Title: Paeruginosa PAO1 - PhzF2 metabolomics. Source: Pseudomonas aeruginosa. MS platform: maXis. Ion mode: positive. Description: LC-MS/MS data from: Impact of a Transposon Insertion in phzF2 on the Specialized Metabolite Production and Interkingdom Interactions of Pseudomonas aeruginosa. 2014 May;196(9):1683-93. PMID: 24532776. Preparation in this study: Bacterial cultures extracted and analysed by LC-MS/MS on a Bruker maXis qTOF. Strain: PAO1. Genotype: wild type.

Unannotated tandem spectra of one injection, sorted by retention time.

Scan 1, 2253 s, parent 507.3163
123.0845,92.3%
181.0448,76.9%
188.1251,73.1%
194.9978,80.8%
226.9575,73.1%
239.0672,76.9%
298.3341,73.1%
300.9776,76.9%
504.3813,100.0%

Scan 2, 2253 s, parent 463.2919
98.9849,33.9%
107.0851,44.6%
127.0358,41.1%
155.0705,41.1%
186.0914,66.1%
256.0402,37.5%
281.0488,41.1%
337.1574,57.1%
393.2108,100.0%
406.2222,41.1%

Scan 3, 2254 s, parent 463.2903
125.0602,68.4%
156.0824,52.6%
159.1153,86.8%
186.0846,100.0%
204.9899,50.0%
338.1790,81.6%
378.1996,42.1%
393.2104,42.1%

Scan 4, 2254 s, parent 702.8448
130.1588,4.4%
155.1790,8.1%
158.9639,9.7%
207.9986,6.6%
223.0644,9.7%
225.0427,5.2%
226.9522,100.0%
240.0943,4.8%
294.9414,16.1%
295.7775,5.8%
299.0624,8.1%
308.2931,8.3%
341.0177,10.3%
355.0721,13.9%
357.0790,7.2%
359.0355,6.0%
361.0373,6.0%
362.9288,20.3%
371.1062,6.2%
372.0994,9.5%
373.0991,5.0%
415.0465,7.2%
429.0858,4.6%
430.0960,8.3%
430.9128,8.5%
498.9022,6.2%
521.4174,9.3%
563.5395,23.8%

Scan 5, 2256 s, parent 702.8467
141.1620,4.8%
149.0486,4.2%
158.9640,12.9%
184.0734,4.4%
221.0857,6.5%
222.0891,4.2%
223.0640,14.0%
225.0514,4.4%
226.9519,100.0%
266.2482,4.6%
281.2888,5.0%
284.0970,5.0%
294.9409,14.6%
297.0925,4.2%
300.0503,4.4%
339.2924,12.1%
355.0701,19.2%
355.1151,4.6%
356.0726,12.5%
357.0718,4.2%
359.0342,10.0%
362.9299,14.0%
371.1061,8.8%
429.0875,19.0%
430.9154,9.2%
563.5360,23.4%
564.5436,7.9%
607.5864,4.4%

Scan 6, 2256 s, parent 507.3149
132.0461,100.0%
155.0680,100.0%
200.0999,100.0%
247.2088,100.0%
437.2437,71.4%

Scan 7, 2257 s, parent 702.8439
158.9649,15.2%
169.1873,5.5%
207.9987,6.8%
223.0612,13.0%
224.0638,6.8%
225.0495,5.7%
226.9512,100.0%
239.0919,8.8%
285.0149,5.5%
294.9401,13.9%
307.2992,7.9%
313.2218,5.7%
339.2898,14.5%
341.0235,6.6%
355.0699,40.1%
356.0727,22.2%
357.0716,9.9%
359.0246,17.6%
362.9289,22.5%
371.1009,17.6%
372.1019,7.7%
429.0909,8.4%
430.9175,12.1%
445.1239,9.3%
521.4316,5.7%
561.5304,5.7%
563.5413,29.7%
564.5602,11.0%

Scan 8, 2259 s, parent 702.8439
223.0661,17.6%
226.9521,100.0%
227.0924,11.8%
239.0936,11.0%
294.9405,33.1%
294.9701,11.0%
297.0810,19.2%
298.0786,11.8%
299.0756,20.4%
339.2966,25.3%
355.0742,20.0%
361.9597,12.2%
362.9257,66.6%
364.2585,15.1%
371.1004,97.1%
372.1020,16.3%
373.0987,19.2%
429.0898,27.3%
430.0908,15.5%
430.9151,56.3%
432.0961,14.3%
439.3494,10.2%
445.1221,30.6%
446.1201,13.1%
521.4162,14.3%
563.5385,97.1%
564.5365,23.3%
566.8963,18.8%

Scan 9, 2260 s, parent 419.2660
99.0463,55.8%
142.0581,100.0%
146.9804,40.4%
147.9922,40.4%
155.0683,51.9%
156.1420,38.5%
158.9798,36.5%
199.0885,42.3%
203.0488,26.9%
264.2695,36.5%
276.1632,50.0%
292.1500,40.4%
293.1307,61.6%
321.1442,30.8%
349.1769,61.6%

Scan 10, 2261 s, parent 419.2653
142.0642,84.1%
146.9808,77.3%
171.0698,50.0%
203.0473,100.0%
209.1588,45.5%
217.1125,43.2%
221.0576,40.9%
292.1162,50.0%
293.1367,79.5%
321.1384,81.8%
349.1710,56.8%
349.2787,52.2%
351.1907,36.4%
382.2719,43.2%

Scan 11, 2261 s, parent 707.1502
97.1047,18.4%
127.1524,18.4%
166.0877,18.4%
184.0728,26.4%
223.0623,32.0%
226.9499,94.4%
228.9601,18.4%
242.9196,17.6%
265.2532,26.4%
294.9383,29.6%
301.0627,20.8%
323.2994,19.2%
340.2922,17.6%
341.0152,28.8%
357.0630,39.2%
358.0750,20.8%
359.0336,19.2%
361.0238,28.0%
362.9259,17.6%
374.0974,36.0%
378.9030,20.8%
429.0845,24.8%
435.9012,20.0%
521.4236,41.6%
563.5368,100.0%
564.5460,60.8%
565.5555,19.2%
641.1462,21.6%

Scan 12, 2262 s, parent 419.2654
90.9756,22.6%
112.0867,22.6%
125.0713,22.6%
141.0675,29.8%
142.0635,35.7%
146.9822,22.6%
155.0680,31.0%
161.0954,22.6%
161.1332,27.4%
171.0627,23.8%
184.0780,23.8%
189.0153,28.6%
200.1065,25.0%
221.0529,100.0%
252.1195,23.8%
293.1367,60.7%
294.1337,23.8%
305.1487,22.6%
321.1467,19.0%
333.1614,56.0%
340.1600,31.0%
343.2178,20.2%
349.1783,19.0%

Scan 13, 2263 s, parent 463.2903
127.0336,62.5%
156.0762,100.0%
172.1173,93.7%
186.0931,65.6%
226.9536,56.2%
347.2377,59.4%
377.1842,46.9%
393.2025,62.5%
395.2878,87.5%
461.2894,62.5%

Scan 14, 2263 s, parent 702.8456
93.0719,5.9%
158.9631,27.4%
161.0171,8.2%
223.0668,17.7%
225.0596,6.3%
226.9521,100.0%
281.0493,7.4%
294.9397,20.0%
299.0626,16.0%
313.2695,6.7%
339.2914,15.6%
355.0688,40.2%
356.0721,20.4%
357.0637,8.0%
358.0605,5.7%
359.0292,12.0%
362.9301,9.7%
364.2590,6.9%
371.0989,21.5%
374.1115,7.6%
429.0913,9.9%
430.9171,7.8%
445.1173,6.3%
498.8970,7.8%
521.4198,12.0%
561.5130,6.5%
563.5383,32.4%
564.5450,10.7%

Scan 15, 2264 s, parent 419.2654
142.0602,44.5%
146.9848,62.2%
155.0648,46.7%
171.0603,42.2%
184.0727,42.2%
203.0415,51.1%
204.0515,55.6%
221.0517,48.9%
241.1748,44.5%
292.1195,44.5%
293.1382,100.0%
321.1501,80.0%
333.1709,51.1%
349.1910,53.3%
368.3087,44.5%
377.2036,42.2%

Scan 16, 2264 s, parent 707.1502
184.0738,28.4%
223.0639,52.7%
226.9517,93.3%
227.9516,78.4%
272.1237,29.7%
277.2118,32.4%
281.2989,32.4%
298.0800,44.6%
299.0630,55.4%
300.0567,41.9%
307.2922,29.7%
340.2932,41.9%
355.0743,56.8%
356.0740,33.8%
357.0653,89.2%
358.0587,45.9%
359.0286,29.7%
373.1049,45.9%
425.3012,28.4%
431.0871,39.2%
432.0983,39.2%
446.1357,29.7%
448.1202,47.3%
521.4183,56.8%
524.3902,28.4%
563.0105,29.7%
563.5416,100.0%
564.5446,51.4%

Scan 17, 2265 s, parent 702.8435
158.9656,13.6%
184.0714,10.4%
223.0635,16.9%
224.0658,6.5%
225.0545,6.9%
226.9520,100.0%
281.0522,6.5%
285.0098,7.9%
294.9402,17.1%
299.0648,7.9%
300.0752,5.7%
301.0514,5.7%
339.2881,19.3%
355.0717,46.8%
356.0725,15.3%
357.0699,8.4%
359.0277,16.1%
360.0305,7.3%
362.9266,18.7%
371.0987,14.1%
372.1014,12.8%
373.1006,6.1%
429.0872,20.6%
430.9204,20.2%
431.0934,9.8%
498.8915,6.1%
563.5422,22.6%
564.5436,8.6%

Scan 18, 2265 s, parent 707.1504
135.0010,19.8%
149.0441,31.0%
149.1339,19.0%
184.0713,30.2%
200.9476,21.6%
223.0630,25.9%
226.0450,19.0%
226.9532,100.0%
285.2649,19.0%
287.0105,24.1%
294.9405,24.1%
298.0725,30.2%
299.0698,26.7%
300.0602,26.7%
308.2936,22.4%
356.0714,35.4%
357.0718,50.9%
358.0641,32.8%
360.0257,26.7%
361.0240,22.4%
362.9296,30.2%
373.0990,23.3%
429.0804,20.7%
521.4151,58.6%
522.4144,21.6%
563.5458,57.8%
564.5544,35.4%
616.3575,22.4%

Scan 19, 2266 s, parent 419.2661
112.0510,33.9%
142.0613,30.4%
146.9830,100.0%
147.9827,44.6%
148.1182,35.7%
155.0680,35.7%
156.0752,35.7%
171.0662,28.6%
184.0782,33.9%
193.0858,37.5%
221.0514,66.1%
293.1345,83.9%
321.1512,60.7%
333.1605,46.4%
351.1953,33.9%

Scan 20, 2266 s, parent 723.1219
104.1041,7.2%
135.1165,7.2%
147.1156,7.2%
164.0066,10.8%
177.1228,8.2%
184.0740,100.0%
185.0798,7.5%
200.9617,7.5%
226.9513,16.1%
228.9562,4.9%
229.9964,6.2%
312.0406,6.9%
337.2783,4.6%
339.2875,6.6%
362.9253,10.5%
371.2396,4.9%
430.9119,5.2%
472.9013,11.8%
593.3353,6.9%
603.5307,7.2%
666.4753,6.2%
681.4867,11.5%
719.3997,7.9%
720.5997,11.1%
721.3356,5.2%
721.5857,6.2%
723.1321,5.9%

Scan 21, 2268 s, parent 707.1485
141.1692,15.8%
158.9639,21.8%
182.1248,13.9%
184.0728,23.6%
223.0642,27.3%
224.0613,24.9%
225.0639,18.8%
226.9506,52.7%
255.1598,21.2%
282.0551,24.2%
301.0614,21.2%
341.3108,13.3%
355.0722,46.1%
356.0692,24.9%
357.0676,44.8%
358.0638,23.0%
360.0218,24.2%
361.0212,18.2%
362.9274,13.9%
373.1003,19.4%
425.1170,13.9%
430.9107,19.4%
431.0917,13.3%
447.1067,17.6%
521.4195,41.2%
522.4194,18.2%
563.5378,100.0%
564.5393,59.4%

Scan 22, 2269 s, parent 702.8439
158.9643,18.0%
167.0544,7.0%
223.0621,25.0%
224.0677,11.3%
226.9519,100.0%
266.9995,6.4%
282.0466,7.4%
287.0139,6.1%
294.9395,12.5%
297.0783,14.8%
298.0871,10.0%
299.0594,14.8%
339.2926,10.7%
340.2902,10.2%
341.0202,7.6%
355.0711,43.9%
356.0688,19.1%
357.0684,11.7%
359.0312,19.7%
362.9293,25.2%
371.1019,23.6%
429.0872,22.5%
430.0932,9.6%
430.9174,7.6%
431.0917,6.2%
521.4262,6.4%
563.5366,20.5%
564.5378,12.7%

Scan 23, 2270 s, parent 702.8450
167.0564,12.5%
223.0635,31.1%
225.0623,12.5%
226.9512,88.3%
294.9384,21.0%
295.9436,13.6%
297.0859,35.8%
298.0840,17.1%
299.0623,23.4%
339.2922,26.5%
355.0708,47.1%
362.9294,40.8%
364.2620,12.5%
371.1021,89.1%
372.1000,56.1%
373.1030,17.5%
429.0905,38.5%
430.0891,13.6%
430.9143,100.0%
445.1208,52.9%
446.1199,21.8%
447.1248,21.4%
498.9033,23.7%
521.4160,12.5%
561.5355,12.5%
563.5417,48.2%
564.5466,17.5%
566.8838,14.0%

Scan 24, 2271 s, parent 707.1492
181.9207,19.4%
184.0773,44.5%
184.8882,21.3%
223.0662,55.5%
224.0672,29.6%
225.0623,26.8%
226.9511,100.0%
227.9515,19.4%
299.0766,30.5%
301.0552,31.5%
340.2912,20.4%
354.2947,27.8%
355.0708,56.5%
356.0709,36.1%
357.0714,32.4%
359.0271,41.6%
360.0329,40.7%
371.0998,40.7%
373.1156,20.4%
376.0882,33.3%
393.2545,25.0%
418.0413,21.3%
431.0794,25.0%
521.4170,24.1%
563.5440,72.2%
564.5467,70.3%
566.9000,20.4%
704.5962,25.9%

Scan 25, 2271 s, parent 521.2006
105.0342,14.4%
123.0449,7.0%
149.1289,9.2%
177.0920,100.0%
178.0976,8.7%
201.1166,9.6%
227.0384,8.3%
239.0918,12.7%
270.3193,8.7%
316.1918,9.6%
320.8619,8.7%
345.1308,10.0%
377.1922,10.5%
380.1752,10.0%
399.1768,27.9%
400.1750,12.7%
518.3678,12.7%

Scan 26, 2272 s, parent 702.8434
149.0459,10.9%
158.9641,12.7%
223.0646,17.7%
225.0500,8.3%
226.9518,100.0%
227.9550,9.2%
281.0486,6.3%
285.0064,6.0%
294.9399,13.0%
297.0858,8.9%
299.0620,12.7%
300.0668,8.2%
342.0149,6.7%
355.0709,54.4%
356.0760,11.9%
357.0660,9.2%
359.0302,9.5%
362.9265,17.9%
371.1008,14.8%
372.1049,6.3%
373.0972,8.1%
429.0922,11.8%
430.0846,8.2%
430.9148,8.6%
445.1184,6.9%
521.4150,6.9%
563.5399,11.8%
564.5410,5.8%

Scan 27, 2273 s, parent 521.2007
105.0349,8.8%
106.0363,6.1%
119.0894,5.8%
123.0405,5.8%
158.9654,5.0%
177.0923,100.0%
178.0943,8.3%
183.0141,4.8%
191.1757,4.8%
195.0941,5.6%
197.0012,5.6%
205.0809,3.5%
246.0381,4.8%
282.2737,5.3%
284.0382,5.0%
345.1358,5.0%
377.1999,9.3%
399.1842,23.2%
400.1789,4.0%

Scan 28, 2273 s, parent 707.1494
98.1027,32.4%
158.9660,55.4%
221.0859,31.1%
223.0645,68.9%
224.0648,51.4%
225.0596,39.2%
226.0450,36.5%
226.9537,71.6%
269.1602,31.1%
283.0504,50.0%
294.9405,31.1%
300.0567,48.7%
307.3028,29.7%
342.0356,29.7%
355.0689,52.7%
356.0724,67.6%
357.0721,71.6%
358.0651,45.9%
359.0491,33.8%
362.9247,43.3%
372.0984,31.1%
373.1122,73.0%
431.0836,41.9%
432.0986,48.7%
521.4227,71.6%
522.4286,62.2%
563.5417,100.0%
693.1218,32.4%

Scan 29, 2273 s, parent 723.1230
120.9616,6.1%
125.0002,10.2%
127.0762,7.5%
137.9067,6.5%
146.9854,6.5%
164.0095,29.9%
166.0160,6.8%
175.0936,7.5%
179.1158,7.5%
184.0749,100.0%
185.0793,21.8%
186.0786,6.5%
193.0056,6.5%
226.9523,19.7%
242.9197,6.8%
243.1305,6.5%
265.9533,7.5%
294.9439,8.8%
381.1863,6.1%
539.4550,7.1%
563.5239,13.3%
681.4748,6.1%
683.4086,6.8%
683.5154,7.5%
684.4850,6.8%
720.6058,12.9%
721.3259,5.8%
721.4063,8.2%

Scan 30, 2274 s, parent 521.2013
74.0863,4.2%
105.0337,25.1%
106.0375,3.2%
123.0487,6.1%
146.9853,3.4%
177.0911,100.0%
177.2162,2.5%
178.0973,33.1%
195.0080,3.9%
200.9475,4.2%
201.1167,7.3%
205.0782,3.7%
207.0334,4.0%
340.3032,3.7%
345.1316,10.3%
377.1942,5.7%
385.1776,3.7%
399.1751,11.3%
400.1806,5.9%
449.1649,4.0%
455.3089,3.4%
518.9088,3.2%
519.3076,7.1%

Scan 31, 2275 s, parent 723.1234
121.0962,6.1%
142.1655,5.8%
158.9637,5.8%
164.0095,11.6%
184.0731,100.0%
185.0807,7.2%
221.1302,6.4%
226.9475,3.8%
242.9364,5.5%
318.9878,6.6%
337.2758,5.2%
364.2674,7.2%
379.1952,5.5%
413.2176,5.8%
454.8805,6.6%
459.2335,6.9%
461.3215,4.3%
465.3645,4.9%
467.3672,4.9%
480.1978,5.8%
563.5372,6.9%
683.4776,8.4%
720.5439,3.8%
720.5988,4.6%
721.3250,4.3%
721.5892,10.7%

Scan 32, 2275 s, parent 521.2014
105.0332,11.0%
111.0451,3.3%
123.0424,5.4%
177.0917,100.0%
178.0945,14.2%
205.0852,2.1%
267.9286,2.4%
299.0698,2.2%
345.1257,3.7%
346.1272,4.7%
377.1978,5.4%
378.2033,4.1%
399.1774,13.7%
400.1864,3.5%
518.3113,2.1%

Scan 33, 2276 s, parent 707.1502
184.0736,35.9%
186.0447,20.5%
208.0074,21.4%
224.0639,23.1%
226.0616,23.1%
226.9525,53.9%
267.2617,25.6%
281.0512,28.2%
294.9382,23.1%
299.0663,28.2%
300.0590,23.1%
339.2917,23.1%
341.0150,31.6%
343.0135,25.6%
355.0688,48.7%
356.0776,23.1%
357.0704,61.5%
359.0324,29.9%
360.0312,24.8%
362.9203,29.1%
371.1010,47.0%
372.1018,41.9%
430.0934,40.2%
431.0935,30.8%
521.4140,36.7%
563.5449,100.0%
564.5479,48.7%
705.1881,29.1%

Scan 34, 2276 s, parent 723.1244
90.9738,5.2%
104.1082,5.2%
124.9958,4.5%
145.9987,4.5%
158.9653,4.5%
164.0135,7.8%
184.0739,100.0%
185.0742,8.1%
186.0634,4.0%
226.9516,15.7%
255.2270,3.6%
270.9824,4.3%
313.1727,5.2%
325.3299,5.5%
336.9174,4.8%
346.2420,4.8%
385.0958,5.5%
401.9258,5.5%
467.3767,5.7%
481.3839,4.5%
521.2264,5.2%
563.5453,3.8%
684.5098,3.8%
721.5155,5.0%

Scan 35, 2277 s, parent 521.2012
105.0344,13.1%
123.0442,4.9%
125.0557,2.3%
129.0518,4.6%
135.0402,2.1%
166.0902,2.0%
177.0922,100.0%
178.0961,18.8%
179.0997,2.8%
240.9001,2.2%
256.1739,2.6%
345.1311,5.0%
377.1976,5.2%
378.2044,3.5%
399.1773,20.7%
400.1813,9.2%
507.1987,2.0%
518.3607,2.1%

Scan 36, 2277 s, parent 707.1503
149.0620,24.5%
158.9627,34.7%
184.0807,24.5%
220.2174,26.5%
223.0656,83.7%
224.0654,53.1%
225.0630,24.5%
226.9523,100.0%
283.0457,34.7%
299.0714,38.8%
301.0708,26.5%
355.0707,62.3%
356.0777,94.9%
357.0677,51.0%
358.0639,42.9%
360.0229,33.7%
372.1021,46.9%
376.0738,26.5%
422.2966,35.7%
430.0933,34.7%
431.0900,49.0%
446.1203,26.5%
449.1112,39.8%
521.4255,52.0%
522.4127,35.7%
563.5447,66.3%
564.5337,25.5%
565.5601,24.5%

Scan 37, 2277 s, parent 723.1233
134.0922,8.2%
164.0103,13.3%
184.0746,100.0%
185.0786,12.3%
186.0825,7.5%
200.9517,5.1%
226.9545,15.0%
227.1733,7.5%
227.9562,8.2%
242.9305,5.1%
270.9754,5.5%
281.2722,6.5%
327.1721,6.5%
337.2752,6.5%
362.9212,4.8%
430.9314,5.1%
479.3309,6.5%
521.2103,6.8%
563.5330,4.8%
569.4406,6.8%
590.4131,7.2%
681.4733,5.8%
683.5006,13.0%
721.3621,5.1%
721.5815,9.2%

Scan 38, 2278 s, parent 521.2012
105.0341,9.0%
106.0366,3.4%
123.0442,5.5%
158.9637,3.1%
159.0726,2.5%
177.0914,100.0%
178.0949,18.7%
179.0996,2.7%
188.9550,2.5%
201.8560,2.7%
230.9439,2.7%
252.8677,2.3%
255.1722,3.2%
256.1705,2.7%
285.0462,2.5%
300.0295,2.7%
300.0674,2.8%
336.9366,3.2%
343.2289,2.5%
345.1341,9.0%
345.2433,2.7%
353.2137,2.7%
377.1935,5.8%
378.1951,3.4%
399.1796,21.2%
417.2934,2.5%
439.8828,2.7%
453.2106,2.5%

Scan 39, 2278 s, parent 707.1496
159.9616,28.4%
223.0618,55.7%
225.0598,55.7%
226.9537,62.5%
228.9560,31.8%
281.0519,42.1%
283.0475,38.7%
297.0797,31.8%
299.0731,58.0%
301.0567,51.2%
302.0823,28.4%
343.0206,31.8%
355.0705,67.1%
356.0709,65.9%
357.0671,89.8%
358.0690,67.1%
361.0287,47.7%
371.1046,31.8%
372.0977,53.4%
373.0983,50.0%
430.0967,34.1%
431.0866,51.2%
432.0882,38.7%
445.1112,42.1%
447.1135,29.6%
521.4196,33.0%
563.5440,100.0%
564.5441,46.6%

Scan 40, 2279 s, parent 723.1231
107.0501,7.7%
124.9943,6.1%
157.1249,8.5%
158.9643,7.7%
164.0094,15.4%
184.0733,100.0%
185.0760,24.4%
186.0824,8.5%
208.0013,9.4%
226.9549,8.5%
227.1971,8.9%
270.9795,10.2%
311.3065,11.8%
337.2834,8.5%
341.3050,8.5%
382.1238,9.4%
430.9181,9.8%
465.3595,8.5%
482.3610,7.7%
554.2743,6.1%
587.5559,9.4%
681.4794,6.9%
683.4902,16.7%
720.6092,8.1%
721.5122,10.2%
721.6038,5.3%
723.1305,16.7%

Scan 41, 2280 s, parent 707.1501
195.8028,30.0%
223.0678,60.0%
225.0473,53.4%
225.0742,32.2%
226.9519,100.0%
285.0099,52.2%
294.9333,46.7%
297.0800,43.3%
298.0764,30.0%
299.0616,84.5%
301.0566,34.5%
310.3005,55.6%
341.0189,36.7%
355.0708,91.1%
356.0685,61.1%
357.0644,76.7%
358.0661,64.5%
361.0262,58.9%
362.9243,28.9%
374.0979,33.3%
376.0997,31.1%
429.0861,40.0%
430.0870,35.6%
431.0905,30.0%
521.4240,31.1%
563.5372,100.0%
564.5380,71.1%
705.1982,35.6%

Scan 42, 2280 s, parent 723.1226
164.0136,3.8%
184.0729,100.0%
184.1211,5.4%
185.0774,10.5%
208.0014,5.4%
225.0593,4.3%
226.9531,13.6%
244.9754,4.3%
265.9562,5.1%
270.9735,7.8%
331.1981,4.5%
331.2268,4.0%
335.2125,4.5%
337.2720,4.5%
373.1056,4.7%
408.0878,4.9%
430.9111,3.6%
469.9350,4.5%
472.8947,5.6%
498.9122,6.3%
553.2516,3.1%
562.5432,4.3%
683.5012,3.6%
685.4366,6.3%
719.5517,3.4%
721.4764,4.0%
721.5818,5.4%
723.1329,7.4%

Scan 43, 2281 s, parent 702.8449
149.0448,10.5%
223.0628,47.7%
224.0675,14.4%
226.9510,47.5%
227.9544,11.9%
281.0544,8.9%
294.9413,17.3%
297.0865,38.4%
298.0873,14.8%
299.0638,14.2%
355.0721,40.0%
356.0689,17.3%
362.9273,45.7%
371.1038,100.0%
372.1027,25.8%
373.1000,19.9%
374.0997,10.0%
375.1063,8.4%
429.0903,35.2%
430.0873,23.5%
430.9150,35.2%
431.9196,8.4%
445.1206,37.5%
446.1223,19.6%
447.1133,17.6%
498.9020,15.8%
563.5394,36.3%
564.5458,13.5%

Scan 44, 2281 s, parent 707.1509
135.1164,19.3%
158.9608,24.0%
223.0670,13.5%
226.0486,21.3%
226.9491,50.5%
227.9513,18.2%
228.9612,27.1%
253.0802,14.6%
286.0087,21.9%
299.0623,18.7%
341.0240,17.2%
343.0338,14.1%
355.0710,54.2%
356.0749,30.7%
357.0658,38.0%
358.0769,19.3%
359.0253,41.7%
360.0295,21.9%
361.0470,20.3%
362.9298,17.2%
373.1012,15.6%
374.0985,23.4%
429.0862,20.3%
431.0837,25.0%
433.0742,16.7%
521.4287,57.8%
563.5377,100.0%
564.5400,16.1%

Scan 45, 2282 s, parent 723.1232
127.0044,5.6%
145.9937,5.6%
162.1368,5.4%
164.0103,7.9%
166.1414,5.4%
177.0089,5.4%
184.0730,100.0%
200.9516,5.1%
226.9550,6.2%
254.0649,6.2%
270.9871,4.5%
285.0363,5.6%
307.1806,6.2%
312.9120,5.9%
312.9718,5.9%
337.2740,12.4%
345.2459,5.4%
431.9246,4.5%
452.1785,5.6%
479.1958,7.6%
498.9123,7.3%
521.2227,7.0%
553.2537,4.5%
553.2862,10.1%
555.2383,5.9%
563.5395,12.1%
564.5589,5.6%
683.4932,7.0%

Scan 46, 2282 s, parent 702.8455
158.9649,16.4%
207.0345,7.4%
223.0650,31.4%
225.0463,14.4%
226.9525,100.0%
227.9521,11.2%
281.0497,13.9%
283.0490,7.3%
294.9412,7.1%
297.0860,10.4%
299.0619,33.0%
315.1051,7.9%
341.0190,8.4%
355.0694,67.7%
356.0697,21.9%
357.0667,11.8%
359.0313,16.9%
360.0281,7.4%
362.9271,18.5%
371.1006,33.9%
373.0930,8.8%
429.0896,22.9%
430.0950,7.9%
430.9180,9.8%
431.0850,7.3%
445.1190,7.6%
563.5369,16.6%
564.5335,8.0%

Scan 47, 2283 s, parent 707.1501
158.9619,21.6%
223.0626,13.2%
226.9531,25.6%
282.0444,15.4%
285.0049,12.8%
297.0800,17.6%
298.0819,16.7%
299.0649,19.8%
301.0630,21.2%
308.2994,12.8%
341.0221,13.2%
355.0714,55.1%
356.0721,26.9%
357.0681,100.0%
359.0302,14.1%
360.0299,15.0%
361.0285,12.3%
371.1015,14.1%
372.0959,15.0%
374.1053,11.9%
375.1006,14.5%
429.0839,15.4%
430.0820,23.8%
431.0812,31.3%
432.0970,12.8%
521.4274,22.0%
563.5477,26.9%
563.5983,19.0%

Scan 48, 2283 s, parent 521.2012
105.0335,6.7%
123.0457,9.1%
133.0855,7.9%
134.9986,7.9%
158.9623,7.5%
167.0558,7.1%
177.0919,100.0%
178.0935,12.6%
217.0831,9.1%
224.1177,8.3%
226.9619,6.3%
281.0588,9.1%
297.0784,7.5%
298.3494,7.5%
299.0618,10.7%
315.1990,9.5%
338.0984,8.3%
345.1291,12.3%
378.1843,7.9%
399.1903,16.6%
438.2289,7.9%

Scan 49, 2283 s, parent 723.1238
117.0927,5.0%
120.9649,8.3%
129.9864,4.5%
135.0022,4.7%
141.1100,4.7%
164.0079,16.3%
184.0740,100.0%
185.0777,4.0%
226.9520,10.4%
228.8156,4.5%
246.1596,5.2%
270.9805,4.0%
271.1537,4.5%
294.9375,3.8%
316.0115,5.2%
337.3238,4.5%
339.2841,4.7%
362.9288,7.6%
378.9064,4.7%
384.1674,5.0%
393.3334,5.4%
467.3546,3.8%
525.3878,4.7%
553.2612,5.0%
554.2430,6.4%
564.5873,5.7%
631.2756,5.4%
666.4902,5.0%

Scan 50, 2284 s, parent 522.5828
105.0359,20.5%
121.1049,9.0%
123.0448,10.3%
177.0914,100.0%
178.0968,20.5%
195.1008,6.8%
217.0772,8.5%
223.0562,9.0%
225.0444,13.2%
227.1972,8.1%
284.0501,8.5%
299.0645,6.8%
340.2809,9.0%
345.1414,10.7%
359.2032,9.0%
377.1918,11.1%
399.1808,26.9%
407.7545,8.5%
422.2596,8.1%
451.3163,10.3%
520.3271,10.3%
520.5788,6.0%

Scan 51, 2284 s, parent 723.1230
124.9978,5.8%
145.9976,8.3%
158.9615,11.3%
164.0099,13.5%
179.1129,5.8%
184.0734,100.0%
185.0732,14.7%
226.9461,10.7%
337.2701,4.6%
345.2433,5.8%
351.2844,5.8%
362.9229,7.0%
366.2203,6.7%
467.3752,11.0%
498.9060,6.7%
541.1693,5.8%
549.4203,7.3%
553.2672,9.8%
554.2548,14.1%
582.8805,6.1%
596.8660,5.8%
681.4918,4.9%
684.5215,5.8%
720.5921,4.3%
721.3068,8.6%
